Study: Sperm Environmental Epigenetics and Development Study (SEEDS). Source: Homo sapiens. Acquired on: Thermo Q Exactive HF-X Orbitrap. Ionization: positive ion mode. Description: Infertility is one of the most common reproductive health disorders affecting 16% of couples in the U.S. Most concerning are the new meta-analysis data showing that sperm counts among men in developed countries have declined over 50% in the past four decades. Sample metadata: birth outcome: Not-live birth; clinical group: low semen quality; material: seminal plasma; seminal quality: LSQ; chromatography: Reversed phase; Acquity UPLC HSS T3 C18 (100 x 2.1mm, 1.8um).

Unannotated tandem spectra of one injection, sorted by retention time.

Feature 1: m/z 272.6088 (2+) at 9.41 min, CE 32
BEGIN PEAKS
263.603 -> I=100
272.608 -> I=77
240.601 -> I=73
258.901 -> I=56
202.912 -> I=29
264.106 -> I=28
218.868 -> I=20
256.634 -> I=20
220.884 -> I=19
241.103 -> I=17
END PEAKS

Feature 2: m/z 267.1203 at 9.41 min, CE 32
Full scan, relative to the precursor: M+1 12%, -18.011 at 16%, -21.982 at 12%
BEGIN PEAKS
267.117 -> I=100
240.965 -> I=6
253.038 -> I=5
141.186 -> I=4
207.102 -> I=4
68.918 -> I=4
END PEAKS

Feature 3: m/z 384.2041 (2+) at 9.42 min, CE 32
BEGIN PEAKS
384.204 -> I=100
745.420 -> I=8
746.419 -> I=2
212.164 -> I=1
96.043 -> I=1
366.170 -> I=1
230.176 -> I=1
225.150 -> I=1
END PEAKS

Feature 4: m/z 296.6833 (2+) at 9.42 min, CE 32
BEGIN PEAKS
299.062 -> I=100
84.045 -> I=23
281.051 -> I=22
283.031 -> I=20
463.315 -> I=17
130.050 -> I=8
288.166 -> I=8
281.912 -> I=7
265.017 -> I=7
418.298 -> I=6
END PEAKS

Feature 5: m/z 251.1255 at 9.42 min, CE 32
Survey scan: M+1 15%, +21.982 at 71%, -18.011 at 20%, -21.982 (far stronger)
BEGIN PEAKS
251.127 -> I=100
206.981 -> I=37
236.992 -> I=29
188.970 -> I=28
218.977 -> I=18
191.067 -> I=12
85.028 -> I=10
173.010 -> I=7
84.960 -> I=6
161.013 -> I=5
END PEAKS

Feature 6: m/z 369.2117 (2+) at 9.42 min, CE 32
BEGIN PEAKS
147.117 -> I=100
133.086 -> I=74
135.117 -> I=69
302.814 -> I=65
102.068 -> I=64
109.101 -> I=62
127.476 -> I=56
187.355 -> I=56
104.120 -> I=55
51.744 -> I=53
END PEAKS

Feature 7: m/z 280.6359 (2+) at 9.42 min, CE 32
BEGIN PEAKS
264.623 -> I=100
265.124 -> I=29
299.061 -> I=27
267.072 -> I=21
273.628 -> I=11
110.072 -> I=9
241.619 -> I=6
242.114 -> I=5
283.030 -> I=4
156.077 -> I=4
END PEAKS

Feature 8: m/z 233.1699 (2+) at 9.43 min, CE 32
BEGIN PEAKS
201.046 -> I=100
173.049 -> I=70
219.023 -> I=52
205.012 -> I=24
155.038 -> I=20
189.017 -> I=17
84.960 -> I=16
224.164 -> I=11
99.080 -> I=11
191.059 -> I=10
END PEAKS

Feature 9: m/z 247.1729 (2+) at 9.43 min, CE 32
BEGIN PEAKS
238.168 -> I=100
224.171 -> I=28
238.669 -> I=24
229.162 -> I=20
247.175 -> I=18
215.165 -> I=13
167.118 -> I=11
114.103 -> I=9
229.662 -> I=7
224.670 -> I=6
END PEAKS

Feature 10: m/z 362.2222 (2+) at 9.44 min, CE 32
BEGIN PEAKS
89.060 -> I=100
133.086 -> I=72
177.113 -> I=22
102.068 -> I=21
73.029 -> I=21
80.055 -> I=20
124.082 -> I=12
155.100 -> I=9
87.045 -> I=8
146.094 -> I=7
END PEAKS

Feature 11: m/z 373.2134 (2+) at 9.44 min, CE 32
BEGIN PEAKS
89.060 -> I=100
133.086 -> I=45
569.316 -> I=41
525.289 -> I=33
613.341 -> I=27
144.077 -> I=24
177.112 -> I=22
166.090 -> I=19
188.103 -> I=18
481.259 -> I=14
END PEAKS

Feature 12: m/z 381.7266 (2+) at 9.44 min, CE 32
BEGIN PEAKS
89.060 -> I=100
133.085 -> I=57
569.314 -> I=38
188.104 -> I=31
144.077 -> I=28
166.090 -> I=28
525.291 -> I=25
233.070 -> I=24
177.112 -> I=21
613.340 -> I=20
END PEAKS
